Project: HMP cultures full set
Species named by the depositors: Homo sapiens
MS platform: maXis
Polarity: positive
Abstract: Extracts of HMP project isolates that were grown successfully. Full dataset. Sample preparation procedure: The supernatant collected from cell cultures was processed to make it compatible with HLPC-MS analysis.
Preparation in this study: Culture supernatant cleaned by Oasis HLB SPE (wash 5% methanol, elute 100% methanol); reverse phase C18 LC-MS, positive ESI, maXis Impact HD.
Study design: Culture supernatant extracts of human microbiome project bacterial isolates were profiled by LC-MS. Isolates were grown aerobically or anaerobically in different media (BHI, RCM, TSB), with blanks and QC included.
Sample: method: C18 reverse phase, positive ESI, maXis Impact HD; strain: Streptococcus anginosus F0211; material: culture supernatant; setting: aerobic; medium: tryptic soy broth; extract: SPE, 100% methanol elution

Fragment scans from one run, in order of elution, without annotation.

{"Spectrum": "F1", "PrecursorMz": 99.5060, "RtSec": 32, "mz": [86.9959, 90.9453, 96.0017, 96.0203, 97.0124], "intensity": [100, 7, 44, 16, 11]}

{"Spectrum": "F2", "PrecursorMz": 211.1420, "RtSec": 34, "mz": [84.9522, 86.0886, 88.9493, 98.0530, 109.0604, 139.1118, 147.9383, 155.0342, 163.9702, 167.1242, 172.9642, 178.9144, 183.1130, 183.1398, 193.0990, 194.1259, 211.1423], "intensity": [14, 25, 4, 12, 8, 7, 8, 12, 11, 16, 7, 6, 8, 7, 9, 6, 100]}

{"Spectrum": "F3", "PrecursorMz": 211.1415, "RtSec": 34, "mz": [84.9295, 86.0909, 98.0519, 103.9335, 105.9245, 114.0872, 136.9510, 138.1204, 146.9567, 147.9350, 154.0509, 154.0768, 155.0711, 183.1427, 183.9214, 190.9773, 209.1226, 211.1416], "intensity": [5, 11, 10, 5, 6, 6, 9, 9, 5, 5, 5, 5, 4, 9, 6, 9, 6, 100]}

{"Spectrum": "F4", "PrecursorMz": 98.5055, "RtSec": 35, "mz": [86.9969, 88.0188, 96.0024, 96.1081], "intensity": [100, 14, 92, 5]}

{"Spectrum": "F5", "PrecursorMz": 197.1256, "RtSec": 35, "mz": [97.0188, 98.0548, 111.0377, 124.1081, 130.0778, 142.1390, 154.0735, 161.9076, 169.1322, 174.9806, 187.9232, 197.1276], "intensity": [4, 9, 5, 8, 4, 2, 9, 4, 25, 3, 4, 100]}

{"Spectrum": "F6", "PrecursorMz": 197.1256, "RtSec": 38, "mz": [98.0484, 100.0559, 124.1029, 125.1106, 131.9909, 141.1352, 151.0708, 154.0691, 154.0936, 167.9734, 169.1299, 173.9440, 173.9784, 176.9564, 186.9312, 197.1259], "intensity": [3, 2, 2, 2, 2, 3, 3, 8, 2, 3, 17, 2, 2, 2, 1, 100]}

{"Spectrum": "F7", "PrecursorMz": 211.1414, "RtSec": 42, "mz": [86.0862, 110.0638, 118.9429, 138.1249, 143.9972, 149.9345, 154.0716, 154.9966, 155.1484, 168.9208, 168.9508, 171.0247, 174.9833, 177.9760, 183.1442, 193.1287, 206.0316, 211.1411], "intensity": [3, 5, 4, 8, 8, 3, 16, 5, 14, 3, 4, 5, 4, 5, 6, 3, 4, 100]}

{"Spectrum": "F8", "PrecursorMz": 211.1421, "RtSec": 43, "mz": [86.0873, 98.0535, 104.9563, 113.9580, 114.0855, 128.9408, 138.1251, 139.1068, 168.0770, 180.0464, 181.0334, 183.1452, 184.1485, 184.1669, 185.1602, 186.9561, 189.0552, 211.1416], "intensity": [8, 3, 4, 4, 11, 7, 8, 6, 4, 3, 4, 9, 3, 7, 5, 3, 3, 100]}

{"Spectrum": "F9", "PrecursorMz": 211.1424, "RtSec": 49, "mz": [81.0627, 84.9544, 86.0875, 98.0552, 98.0867, 114.0855, 128.9491, 138.1258, 143.9931, 149.0320, 150.0889, 153.1036, 154.0716, 167.0572, 183.1419, 188.0150, 194.1126, 211.1410], "intensity": [3, 4, 5, 11, 4, 4, 3, 12, 4, 3, 4, 4, 8, 3, 13, 3, 3, 100]}

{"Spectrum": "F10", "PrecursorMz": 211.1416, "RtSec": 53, "mz": [86.0893, 98.0548, 114.0857, 125.9785, 133.9713, 138.1216, 147.0326, 147.9665, 154.0725, 161.8902, 166.1406, 169.0430, 173.0074, 177.9126, 183.1461, 186.9601, 192.9117, 211.1414], "intensity": [8, 5, 14, 3, 3, 4, 3, 2, 9, 2, 2, 4, 2, 2, 11, 4, 4, 100]}

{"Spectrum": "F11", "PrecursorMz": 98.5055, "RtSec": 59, "mz": [76.9940, 85.9957, 86.9962, 90.9383, 96.0025], "intensity": [14, 12, 90, 6, 100]}

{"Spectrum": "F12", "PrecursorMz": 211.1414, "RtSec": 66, "mz": [84.9496, 86.0894, 111.0355, 114.0879, 127.0298, 138.1226, 140.1386, 143.9948, 146.9927, 147.0341, 149.9403, 154.0657, 156.1300, 183.1487, 185.1236, 186.9552, 204.9461, 211.1409], "intensity": [4, 11, 2, 5, 2, 5, 4, 2, 3, 4, 3, 13, 3, 5, 3, 2, 3, 100]}

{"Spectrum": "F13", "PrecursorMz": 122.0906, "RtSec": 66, "mz": [105.0638, 106.0647, 122.0911], "intensity": [100, 11, 24]}

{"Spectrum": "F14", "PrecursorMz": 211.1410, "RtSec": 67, "mz": [86.0890, 98.0537, 114.0841, 114.9159, 131.0800, 153.0571, 154.0722, 154.1404, 162.0028, 164.9827, 167.1117, 167.1484, 183.1496, 207.1228, 211.1416], "intensity": [5, 9, 8, 3, 4, 3, 10, 3, 3, 5, 4, 4, 12, 3, 100]}

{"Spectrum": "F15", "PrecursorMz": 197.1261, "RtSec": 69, "mz": [100.0680, 112.1083, 124.1073, 125.0713, 126.0369, 127.0838, 140.0207, 141.1244, 150.9818, 153.0582, 154.0714, 156.9726, 169.1291, 177.1593, 178.0840, 181.0834, 185.0352, 197.1267], "intensity": [4, 3, 13, 3, 2, 3, 2, 2, 4, 3, 14, 3, 6, 3, 4, 3, 2, 100]}

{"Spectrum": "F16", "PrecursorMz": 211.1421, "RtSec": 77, "mz": [86.0911, 92.8924, 98.0528, 102.0519, 103.9679, 112.0206, 114.1025, 120.9752, 128.1021, 140.9500, 143.9929, 146.9748, 154.0695, 154.9957, 168.9772, 183.1455, 188.0661, 211.1424], "intensity": [19, 6, 13, 5, 5, 6, 10, 5, 6, 6, 5, 8, 6, 6, 7, 26, 6, 100]}

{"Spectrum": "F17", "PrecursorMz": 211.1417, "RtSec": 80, "mz": [84.9526, 98.0534, 114.0808, 127.0817, 130.9996, 132.0246, 138.1132, 152.0607, 154.0699, 155.0716, 155.1507, 172.9573, 183.1426, 186.9343, 195.0710, 204.9368, 209.1224, 211.1426], "intensity": [8, 4, 3, 3, 3, 4, 4, 4, 19, 3, 5, 6, 13, 3, 3, 4, 3, 100]}

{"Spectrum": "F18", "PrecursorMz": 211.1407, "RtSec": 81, "mz": [86.0529, 86.0881, 98.0515, 114.0829, 131.9231, 131.9722, 139.1315, 154.0695, 162.0027, 178.0254, 183.1437, 186.9588, 201.8607, 211.1400], "intensity": [4, 10, 6, 7, 4, 4, 3, 7, 3, 6, 9, 2, 2, 100]}

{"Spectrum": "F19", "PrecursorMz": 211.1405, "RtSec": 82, "mz": [84.9545, 86.0875, 97.9857, 98.0526, 114.0814, 120.9715, 126.0217, 127.0787, 138.1137, 154.0692, 154.9965, 155.1518, 155.9677, 161.9955, 165.9849, 177.0692, 194.1136, 211.1410], "intensity": [3, 14, 3, 7, 4, 3, 3, 5, 3, 7, 3, 3, 5, 5, 3, 6, 3, 100]}

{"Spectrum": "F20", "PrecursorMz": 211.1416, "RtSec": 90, "mz": [86.0886, 98.0538, 114.0871, 125.9826, 138.1215, 143.9915, 150.9171, 154.0725, 174.9684, 183.1212, 183.1450, 185.1639, 194.1154, 204.9749, 211.1421], "intensity": [14, 12, 7, 2, 8, 3, 1, 3, 2, 3, 9, 2, 2, 3, 100]}

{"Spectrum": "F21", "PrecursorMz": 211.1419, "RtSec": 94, "mz": [86.0890, 98.0574, 114.0850, 138.1096, 138.1202, 143.9840, 154.0673, 155.1472, 166.0793, 174.0404, 182.1067, 182.9958, 183.1461, 187.0966, 193.0331, 204.9964, 211.1429], "intensity": [10, 4, 11, 2, 3, 2, 9, 5, 1, 7, 2, 2, 11, 3, 3, 3, 100]}

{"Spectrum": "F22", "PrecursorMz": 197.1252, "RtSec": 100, "mz": [84.9513, 86.0940, 96.0798, 100.0698, 102.0779, 108.9470, 115.9535, 141.1329, 145.9934, 153.0604, 154.0722, 154.9864, 158.0003, 169.1296, 171.9986, 176.9807, 180.1067, 197.1252], "intensity": [2, 3, 2, 3, 1, 2, 2, 3, 2, 5, 4, 3, 2, 11, 4, 3, 3, 100]}

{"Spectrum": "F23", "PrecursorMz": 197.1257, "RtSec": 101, "mz": [84.9444, 85.0557, 98.0530, 113.0645, 119.9456, 123.0349, 124.1055, 125.0664, 127.0813, 140.9477, 153.1459, 154.0421, 154.0655, 161.0417, 164.9813, 169.1295, 170.1389, 197.1264], "intensity": [3, 3, 6, 2, 3, 3, 5, 3, 3, 4, 3, 5, 6, 4, 3, 16, 3, 100]}

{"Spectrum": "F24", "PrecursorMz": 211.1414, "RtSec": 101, "mz": [86.0885, 87.0922, 114.0814, 125.9783, 126.0733, 154.0766, 155.0761, 162.0828, 164.9934, 168.1328, 168.9270, 169.9929, 176.9770, 183.1457, 184.1415, 192.1010, 211.1420], "intensity": [13, 2, 3, 2, 3, 2, 2, 2, 2, 3, 2, 3, 2, 7, 2, 2, 100]}

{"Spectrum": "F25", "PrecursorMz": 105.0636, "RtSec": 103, "mz": [79.0469, 103.0480, 105.0620], "intensity": [24, 27, 100]}

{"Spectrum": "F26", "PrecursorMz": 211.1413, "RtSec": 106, "mz": [84.9517, 86.0882, 87.0899, 98.0555, 110.0551, 114.0665, 114.0867, 127.0738, 139.1242, 150.9923, 152.0625, 153.0623, 154.0699, 183.1389, 183.1622, 192.9720, 204.9977, 211.1415], "intensity": [2, 14, 3, 4, 2, 2, 5, 6, 2, 4, 2, 2, 11, 2, 4, 2, 3, 100]}

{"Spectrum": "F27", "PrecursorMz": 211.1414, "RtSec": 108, "mz": [84.9535, 86.0911, 97.0549, 106.0310, 114.0862, 154.0687, 163.0098, 169.0943, 183.1570, 184.1504, 189.0560, 197.1252, 211.1424], "intensity": [2, 8, 3, 3, 8, 15, 4, 4, 4, 3, 9, 3, 100]}

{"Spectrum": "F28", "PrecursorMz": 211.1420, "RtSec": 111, "mz": [86.0894, 107.0104, 113.0514, 114.0830, 115.0875, 123.0901, 126.1207, 143.9935, 155.1501, 168.0218, 168.1318, 183.1466, 188.0300, 191.9323, 194.9873, 204.9680, 206.0297, 211.1412], "intensity": [4, 2, 2, 2, 3, 2, 2, 2, 2, 2, 2, 12, 3, 2, 2, 2, 3, 100]}

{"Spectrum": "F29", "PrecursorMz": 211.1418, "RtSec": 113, "mz": [86.0883, 98.0531, 102.9609, 110.0496, 114.0857, 115.0875, 125.0559, 137.0765, 138.1219, 154.0690, 155.1536, 167.1409, 183.1433, 186.9604, 186.9881, 194.1199, 197.1319, 211.1422], "intensity": [8, 4, 5, 2, 12, 2, 4, 4, 2, 6, 2, 4, 7, 3, 2, 3, 5, 100]}

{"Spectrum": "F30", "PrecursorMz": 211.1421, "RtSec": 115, "mz": [83.0143, 85.0297, 86.0810, 98.0502, 114.0871, 125.9754, 126.1231, 138.1197, 154.0661, 161.9083, 162.0327, 171.1055, 183.1459, 185.1052, 211.1422], "intensity": [5, 5, 6, 4, 7, 5, 6, 9, 8, 6, 4, 5, 16, 7, 100]}

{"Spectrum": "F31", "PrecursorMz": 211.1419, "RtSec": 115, "mz": [86.0891, 98.0522, 119.9277, 138.1238, 139.1210, 151.1137, 154.0692, 155.1526, 162.0077, 165.0852, 166.1158, 183.0273, 183.1438, 211.1417], "intensity": [13, 5, 2, 8, 2, 3, 1, 5, 2, 2, 2, 3, 10, 100]}

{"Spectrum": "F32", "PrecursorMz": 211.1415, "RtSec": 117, "mz": [86.0898, 98.0540, 114.0815, 127.0817, 128.0679, 133.0243, 138.1227, 142.9271, 154.0709, 155.0581, 155.1544, 161.9969, 166.1172, 183.1496, 186.0214, 191.9929, 197.1238, 211.1417], "intensity": [11, 11, 3, 2, 2, 2, 2, 2, 5, 2, 3, 2, 3, 4, 2, 2, 2, 100]}

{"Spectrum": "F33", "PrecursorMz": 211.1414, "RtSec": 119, "mz": [81.0620, 86.0900, 98.0535, 114.0848, 125.0616, 128.9393, 138.1253, 151.1217, 154.0687, 155.1470, 165.1013, 182.9958, 183.1475, 187.9897, 194.1089, 211.1423], "intensity": [5, 11, 7, 6, 4, 2, 2, 3, 8, 4, 4, 2, 6, 3, 4, 100]}

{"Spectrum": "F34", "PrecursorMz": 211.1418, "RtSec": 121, "mz": [82.0536, 84.9530, 86.0861, 98.0550, 100.0685, 114.0870, 130.9995, 136.1062, 138.1258, 155.1516, 166.0859, 166.9826, 183.1552, 184.1479, 211.1420], "intensity": [4, 6, 15, 20, 4, 10, 6, 4, 21, 9, 5, 4, 11, 5, 100]}

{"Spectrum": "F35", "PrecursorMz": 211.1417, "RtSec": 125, "mz": [74.9229, 86.0901, 98.0511, 114.0884, 123.0843, 125.0627, 138.1233, 152.0646, 154.0765, 155.0629, 164.9444, 166.9771, 183.1447, 185.1626, 188.9974, 193.1254, 208.0240, 211.1412], "intensity": [2, 7, 2, 5, 2, 2, 1, 2, 3, 1, 1, 2, 10, 2, 2, 2, 1, 100]}

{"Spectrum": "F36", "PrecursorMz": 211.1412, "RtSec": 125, "mz": [86.0903, 95.0808, 98.0581, 114.0847, 127.0825, 136.9815, 138.1119, 143.9887, 153.0457, 154.0704, 156.0221, 165.1003, 166.0436, 177.0679, 183.1480, 195.1198, 206.0339, 211.1403], "intensity": [18, 3, 4, 3, 3, 2, 2, 3, 3, 9, 2, 2, 2, 2, 4, 3, 3, 100]}

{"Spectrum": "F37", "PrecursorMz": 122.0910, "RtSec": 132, "mz": [105.0633, 106.0666, 122.0891], "intensity": [100, 11, 18]}

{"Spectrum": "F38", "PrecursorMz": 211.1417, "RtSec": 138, "mz": [86.0887, 96.0786, 98.0504, 114.0842, 126.1169, 129.9295, 138.1243, 144.0009, 147.9415, 150.9325, 154.0704, 161.9763, 165.9881, 168.1388, 183.1429, 184.1469, 186.9590, 211.1413], "intensity": [15, 3, 2, 2, 3, 2, 3, 4, 2, 6, 4, 3, 2, 3, 3, 3, 2, 100]}

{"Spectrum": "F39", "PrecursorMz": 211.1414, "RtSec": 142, "mz": [86.0881, 114.0875, 127.0003, 138.0500, 138.1225, 149.9383, 154.0660, 155.0697, 155.1615, 159.0006, 161.0093, 166.9394, 171.9726, 186.9005, 186.9602, 193.9308, 199.9360, 211.1415], "intensity": [15, 4, 3, 2, 2, 2, 4, 2, 4, 2, 2, 2, 2, 2, 2, 2, 2, 100]}

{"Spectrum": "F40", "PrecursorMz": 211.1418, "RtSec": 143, "mz": [86.0872, 98.0508, 114.0852, 126.0375, 135.0262, 138.1236, 143.9957, 148.9695, 154.0703, 155.1425, 162.0076, 164.0746, 165.1396, 174.9829, 183.1462, 200.9986, 203.0401, 211.1418], "intensity": [8, 7, 5, 4, 4, 9, 5, 3, 15, 3, 5, 5, 3, 3, 26, 3, 3, 100]}

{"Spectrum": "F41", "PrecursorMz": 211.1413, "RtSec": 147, "mz": [84.9494, 86.0891, 96.0365, 98.0518, 102.1226, 110.0643, 114.0852, 138.1178, 143.9882, 147.0052, 169.9391, 173.0289, 183.0009, 183.1433, 194.1072, 195.1075, 197.1243, 211.1415], "intensity": [3, 5, 2, 4, 2, 2, 4, 2, 2, 2, 2, 3, 2, 13, 2, 2, 3, 100]}

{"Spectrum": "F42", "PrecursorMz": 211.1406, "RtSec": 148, "mz": [82.0516, 86.0871, 98.0512, 99.0848, 118.9382, 120.9688, 138.1196, 139.0314, 154.0691, 155.0684, 155.1502, 162.0031, 168.0319, 181.1275, 182.1646, 183.1454, 209.1237, 211.1411], "intensity": [3, 14, 7, 3, 2, 3, 2, 3, 12, 3, 3, 3, 4, 3, 3, 8, 2, 100]}

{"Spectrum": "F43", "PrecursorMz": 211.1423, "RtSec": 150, "mz": [84.9527, 86.0883, 95.9394, 98.0514, 112.0162, 114.0855, 138.1328, 154.0748, 156.1541, 164.0845, 183.1400, 194.1308, 211.1405], "intensity": [4, 13, 5, 5, 6, 4, 5, 16, 3, 3, 8, 6, 100]}

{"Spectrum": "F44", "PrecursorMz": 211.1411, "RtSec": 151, "mz": [86.0902, 98.0530, 110.0525, 138.1231, 139.0363, 139.1211, 146.9934, 151.0003, 154.0711, 183.1422, 187.0199, 188.0534, 188.9787, 189.0131, 194.0178, 194.1090, 201.0253, 211.1408], "intensity": [26, 2, 5, 4, 3, 3, 3, 3, 11, 14, 3, 4, 3, 4, 5, 4, 3, 100]}

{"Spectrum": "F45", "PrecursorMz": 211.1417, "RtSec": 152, "mz": [86.0922, 114.0833, 115.0307, 138.1229, 140.1449, 153.0620, 154.0665, 154.9846, 155.1469, 167.0192, 168.1393, 188.9209, 189.0054, 189.0761, 195.0896, 211.1415], "intensity": [24, 4, 3, 12, 4, 4, 7, 3, 8, 4, 4, 2, 3, 5, 5, 100]}

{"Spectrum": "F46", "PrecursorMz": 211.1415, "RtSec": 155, "mz": [86.0487, 86.0896, 98.0526, 100.0689, 114.0845, 122.9743, 129.0427, 131.0375, 138.1202, 139.1241, 142.0574, 146.0387, 154.0748, 155.0694, 183.1236, 205.0372, 206.0320, 211.1438], "intensity": [5, 9, 21, 4, 8, 4, 4, 3, 4, 3, 3, 3, 3, 3, 4, 4, 5, 100]}

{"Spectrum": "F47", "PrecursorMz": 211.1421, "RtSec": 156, "mz": [84.9470, 86.0892, 98.0538, 114.0863, 120.9783, 130.9879, 138.1225, 143.9938, 149.0109, 154.0693, 155.1492, 167.0721, 171.9973, 177.0167, 182.9921, 183.1462, 189.9973, 211.1404], "intensity": [3, 2, 5, 11, 2, 2, 6, 3, 4, 2, 2, 2, 3, 3, 3, 9, 2, 100]}

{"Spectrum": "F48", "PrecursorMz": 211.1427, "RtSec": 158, "mz": [86.0897, 87.0926, 90.8938, 98.0300, 98.0523, 111.0970, 114.0832, 125.9812, 127.0766, 139.0926, 154.0717, 161.9982, 164.1070, 177.0417, 183.1525, 186.9609, 192.1132, 211.1406], "intensity": [6, 4, 3, 3, 13, 2, 3, 3, 3, 3, 6, 3, 3, 3, 7, 3, 4, 100]}

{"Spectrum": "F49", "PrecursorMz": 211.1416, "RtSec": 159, "mz": [85.9036, 86.0895, 98.0559, 111.0653, 121.0154, 125.9828, 131.9153, 131.9680, 138.1190, 145.9924, 154.0724, 155.1484, 168.0193, 181.0414, 181.9214, 183.1404, 193.0781, 211.1417], "intensity": [1, 13, 3, 2, 2, 2, 2, 2, 2, 2, 2, 2, 2, 2, 2, 3, 2, 100]}

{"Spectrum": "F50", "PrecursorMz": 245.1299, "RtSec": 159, "mz": [120.0756, 121.0729, 123.0375, 125.0945, 162.9983, 179.0003, 184.1704, 197.1246, 211.1374, 216.0035, 219.9477, 226.0919, 227.1289, 231.0853], "intensity": [100, 39, 30, 32, 30, 27, 32, 24, 23, 13, 28, 37, 37, 26]}

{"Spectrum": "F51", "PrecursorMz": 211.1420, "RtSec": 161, "mz": [86.0894, 98.0562, 111.0510, 114.0861, 123.0524, 127.0753, 138.1258, 140.0466, 146.9908, 154.0742, 155.0716, 162.0032, 183.1489, 189.0855, 189.9781, 197.1250, 205.0308, 211.1418], "intensity": [21, 13, 4, 4, 4, 4, 11, 5, 4, 6, 4, 3, 6, 3, 4, 4, 3, 100]}

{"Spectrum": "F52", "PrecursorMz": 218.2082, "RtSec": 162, "mz": [130.9947, 149.0065, 154.0822, 182.9723, 200.1987, 203.0820, 205.0785, 215.0205, 218.2063], "intensity": [6, 11, 7, 6, 13, 14, 9, 5, 100]}

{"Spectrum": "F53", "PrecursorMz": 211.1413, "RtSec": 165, "mz": [81.0613, 82.0536, 84.9531, 86.0806, 98.0529, 114.0888, 123.1107, 137.0509, 141.0090, 153.0645, 154.0703, 165.0375, 168.0640, 169.0835, 183.1444, 194.1899, 196.1114, 211.1413], "intensity": [4, 3, 4, 3, 11, 5, 4, 3, 3, 3, 11, 5, 3, 2, 6, 2, 7, 100]}

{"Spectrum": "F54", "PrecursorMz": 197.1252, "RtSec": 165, "mz": [98.0525, 100.0680, 124.0037, 124.1053, 141.0043, 148.0255, 167.1482, 169.1323, 174.9908, 175.9867, 179.1125, 184.8440, 193.0072, 195.1059, 197.1253], "intensity": [11, 4, 4, 15, 4, 4, 3, 8, 3, 6, 4, 8, 5, 3, 100]}

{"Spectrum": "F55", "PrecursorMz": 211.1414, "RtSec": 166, "mz": [86.0883, 98.0514, 99.0347, 125.9609, 126.1242, 127.0797, 154.0704, 155.1373, 165.0026, 166.9418, 167.9455, 183.1417, 188.0197, 211.1407], "intensity": [6, 6, 2, 3, 4, 2, 11, 4, 3, 2, 5, 2, 2, 100]}

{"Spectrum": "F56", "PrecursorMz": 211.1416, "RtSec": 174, "mz": [84.9491, 86.0526, 86.0892, 98.0505, 114.0822, 115.0865, 131.9692, 138.1243, 149.9389, 153.0466, 153.1231, 154.0704, 167.0119, 183.1436, 184.1451, 191.0603, 194.1205, 211.1410], "intensity": [3, 3, 21, 8, 3, 3, 3, 7, 3, 3, 4, 10, 3, 5, 4, 4, 3, 100]}

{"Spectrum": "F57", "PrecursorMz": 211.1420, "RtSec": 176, "mz": [86.0890, 98.0530, 99.0577, 114.0853, 125.9837, 129.9796, 137.0578, 138.1231, 140.0544, 154.0658, 155.0644, 167.0734, 183.1448, 184.1556, 189.0846, 192.0982, 194.1064, 211.1425], "intensity": [11, 5, 3, 6, 2, 3, 3, 7, 3, 5, 4, 2, 11, 3, 4, 3, 3, 100]}

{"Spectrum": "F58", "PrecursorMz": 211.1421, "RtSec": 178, "mz": [81.0253, 86.0526, 86.0707, 86.0896, 114.0864, 125.0053, 134.9928, 153.0623, 154.0693, 165.1274, 171.1127, 176.9782, 183.1446, 183.9642, 184.9557, 193.1376, 197.0270, 211.1413], "intensity": [2, 2, 3, 15, 4, 2, 3, 2, 6, 3, 3, 3, 8, 2, 2, 2, 3, 100]}

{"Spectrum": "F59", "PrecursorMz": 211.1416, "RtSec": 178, "mz": [86.0890, 98.0522, 109.0237, 110.0657, 124.9819, 127.0742, 136.9872, 138.1223, 140.1409, 149.9319, 154.0682, 162.0025, 171.0253, 181.8640, 183.1503, 183.9880, 200.0626, 211.1428], "intensity": [11, 7, 3, 2, 2, 2, 3, 2, 2, 3, 2, 4, 2, 2, 4, 3, 2, 100]}

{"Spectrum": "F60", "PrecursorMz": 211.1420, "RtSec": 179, "mz": [86.0882, 98.0548, 112.0229, 114.0831, 130.8837, 132.0627, 137.0678, 140.0168, 155.0654, 156.1522, 170.9851, 182.0360, 183.1443, 183.9216, 184.1490, 186.0545, 187.0710, 211.1407], "intensity": [10, 14, 2, 2, 2, 3, 2, 4, 4, 2, 2, 4, 6, 2, 2, 4, 2, 100]}

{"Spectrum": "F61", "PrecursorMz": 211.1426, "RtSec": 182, "mz": [86.0503, 86.0891, 98.0531, 110.0551, 114.0822, 138.1336, 149.1301, 149.9285, 152.0681, 155.0686, 155.1501, 165.0970, 167.0076, 183.1154, 183.1453, 189.9553, 199.0979, 211.1411], "intensity": [2, 16, 3, 3, 3, 2, 4, 4, 3, 4, 7, 3, 4, 3, 5, 2, 3, 100]}

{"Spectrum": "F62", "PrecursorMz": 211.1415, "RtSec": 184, "mz": [84.9566, 86.0864, 88.9443, 98.0517, 114.0866, 116.9758, 126.9906, 138.1259, 152.1283, 153.0591, 154.0692, 162.0053, 175.0220, 183.1472, 186.9253, 191.0432, 195.9636, 211.1427], "intensity": [6, 12, 4, 13, 6, 4, 4, 8, 3, 3, 5, 3, 3, 10, 5, 4, 3, 100]}

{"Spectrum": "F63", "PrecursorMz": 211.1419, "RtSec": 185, "mz": [82.0575, 86.0535, 86.0884, 98.0522, 114.0842, 127.0803, 138.1242, 140.0518, 149.9373, 154.0665, 155.0739, 155.1566, 166.9958, 167.1216, 167.1469, 183.1475, 187.0832, 211.1430], "intensity": [5, 3, 16, 4, 8, 3, 8, 5, 3, 9, 3, 4, 3, 4, 11, 18, 6, 100]}

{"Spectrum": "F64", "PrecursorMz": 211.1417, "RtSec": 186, "mz": [86.0882, 98.0530, 114.0873, 123.0368, 125.9805, 138.1227, 153.0696, 154.0714, 166.1021, 172.9529, 183.0059, 183.1479, 184.1601, 188.0190, 188.9187, 191.8736, 204.0673, 211.1423], "intensity": [22, 2, 3, 2, 3, 7, 2, 7, 2, 3, 2, 7, 2, 2, 2, 3, 3, 100]}

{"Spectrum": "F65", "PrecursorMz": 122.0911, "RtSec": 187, "mz": [79.0469, 105.0635, 106.0651, 119.0294, 122.0914], "intensity": [10, 100, 8, 5, 30]}

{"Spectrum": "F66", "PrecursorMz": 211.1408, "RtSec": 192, "mz": [86.0853, 98.0522, 124.1027, 138.1264, 139.9395, 149.9386, 153.0475, 153.0600, 154.0714, 155.0544, 156.1505, 166.1157, 168.1305, 183.1553, 187.1151, 194.1120, 199.0399, 211.1399], "intensity": [14, 12, 7, 3, 3, 5, 4, 3, 9, 3, 5, 4, 4, 4, 7, 13, 6, 100]}

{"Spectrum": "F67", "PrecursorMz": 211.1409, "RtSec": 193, "mz": [86.0894, 90.9015, 98.0554, 113.0637, 123.0758, 131.0017, 135.0919, 143.9910, 147.9356, 150.9329, 154.0704, 166.1118, 175.0229, 183.1448, 184.1513, 189.0726, 194.1094, 211.1405], "intensity": [14, 3, 7, 3, 3, 3, 1, 2, 1, 3, 4, 2, 2, 2, 2, 3, 2, 100]}

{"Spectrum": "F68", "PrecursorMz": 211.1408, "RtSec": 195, "mz": [85.0569, 86.0885, 87.0863, 98.0539, 112.0220, 114.0843, 125.0633, 126.1257, 138.1234, 145.0136, 154.0632, 154.9801, 155.1499, 162.0475, 167.1521, 184.1413, 192.1168, 211.1425], "intensity": [4, 19, 4, 15, 7, 3, 5, 4, 9, 7, 4, 2, 7, 6, 8, 4, 5, 100]}

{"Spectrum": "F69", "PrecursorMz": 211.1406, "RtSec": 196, "mz": [84.9541, 86.0903, 97.9833, 98.0492, 110.0474, 114.0895, 123.0505, 129.9274, 129.9711, 139.1255, 140.1405, 153.0581, 154.0715, 182.0979, 183.0567, 183.1470, 189.0805, 211.1411], "intensity": [3, 17, 4, 6, 3, 4, 2, 2, 3, 3, 5, 3, 6, 3, 3, 6, 3, 100]}

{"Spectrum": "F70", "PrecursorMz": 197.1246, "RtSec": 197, "mz": [107.9385, 122.9448, 123.1072, 124.0940, 141.1337, 150.0875, 153.0637, 155.0691, 158.9868, 166.9858, 169.1295, 170.1493, 197.1245], "intensity": [3, 3, 3, 3, 5, 2, 2, 2, 2, 4, 11, 2, 100]}

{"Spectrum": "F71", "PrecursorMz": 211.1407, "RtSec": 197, "mz": [86.0891, 98.0515, 138.1209, 149.0527, 151.0322, 154.0708, 155.1380, 183.1493, 187.0276, 193.0715, 211.1406], "intensity": [7, 15, 21, 10, 4, 13, 6, 5, 4, 3, 100]}

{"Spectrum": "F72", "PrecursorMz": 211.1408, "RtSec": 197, "mz": [86.0915, 96.0697, 98.0553, 105.0209, 120.9776, 126.0700, 129.9700, 138.1182, 139.1106, 151.0815, 154.0709, 155.0781, 155.1525, 180.0777, 183.1469, 184.1517, 197.1088, 211.1403], "intensity": [8, 5, 15, 3, 4, 4, 3, 3, 3, 6, 5, 3, 4, 7, 11, 5, 3, 100]}

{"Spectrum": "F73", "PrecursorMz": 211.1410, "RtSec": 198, "mz": [86.0883, 98.0533, 99.9771, 113.0673, 114.0863, 125.0848, 138.1234, 183.1452, 185.1018, 187.0779, 197.1256, 208.9046, 211.1398], "intensity": [16, 16, 2, 4, 3, 5, 4, 6, 5, 6, 4, 2, 100]}

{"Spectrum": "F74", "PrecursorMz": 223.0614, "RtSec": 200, "mz": [81.0608, 90.9400, 101.9437, 124.0303, 135.0993, 153.0001, 159.9642, 171.0023, 190.9672, 190.9964, 194.9852, 196.9733, 198.9514, 200.9719, 201.0161, 207.0286, 209.0064, 223.0609], "intensity": [25, 20, 20, 22, 17, 20, 17, 18, 38, 34, 26, 19, 17, 30, 28, 52, 62, 100]}
